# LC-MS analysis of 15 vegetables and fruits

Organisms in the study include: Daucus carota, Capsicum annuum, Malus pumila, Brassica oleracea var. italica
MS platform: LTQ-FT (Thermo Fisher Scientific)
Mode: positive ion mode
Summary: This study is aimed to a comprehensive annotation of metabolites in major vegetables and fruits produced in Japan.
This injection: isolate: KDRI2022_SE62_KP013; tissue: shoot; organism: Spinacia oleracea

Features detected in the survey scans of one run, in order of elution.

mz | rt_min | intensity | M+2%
603.331 | 60.35 | 2.9e4 | -
893.342 | 60.44 | 1.8e5 | -
661.289 | 60.44 | 5.7e4 | -
633.403 | 60.44 | 3.3e4 | -
944.520 | 60.44 | 2.9e4 | -
471.221 | 60.53 | 1.6e4 | -
1162.566 | 60.58 | 9.1e4 | 27
1145.537 | 60.58 | 5.7e4 | 22
1140.479 | 60.58 | 5.0e4 | -
466.197 | 60.58 | 1.5e4 | -
973.449 | 60.63 | 7.4e4 | -
990.477 | 60.63 | 4.9e4 | -
812.399 | 60.63 | 1.5e4 | -
691.300 | 60.78 | 7.8e4 | -
566.309 | 60.78 | 6.3e4 | -
361.091 | 60.78 | 1.8e4 | -
341.149 | 60.86 | 1.4e4 | -
743.182 | 60.94 | 3.7e4 | -
473.362 | 60.94 | 1.5e4 | -
732.295 | 61.02 | 5.0e4 | -
1246.531 | 61.10 | 3.7e4 | -
912.400 | 61.10 | 2.2e4 | -
781.400 | 61.19 | 3.9e4 | -
677.282 | 61.26 | 3.5e4 | -
1390.582 | 61.26 | 2.3e4 | -
825.382 | 61.26 | 2.1e4 | -
840.373 | 61.31 | 8.5e4 | -
659.271 | 61.31 | 8.5e4 | -
972.983 | 61.31 | 4.5e4 | -
977.437 | 61.31 | 2.9e4 | -
1173.502 | 61.31 | 2.5e4 | -
675.271 | 61.31 | 2.1e4 | -
641.264 | 61.31 | 2.0e4 | -
895.394 | 61.31 | 1.8e4 | -
821.321 | 61.36 | 8.1e4 | -
337.040 | 61.36 | 2.1e4 | -
355.051 | 61.43 | 9.9e4 | -
249.185 | 61.43 | 3.2e4 | -
205.195 | 61.43 | 2.5e4 | -
747.396 | 61.51 | 1.2e5 | -
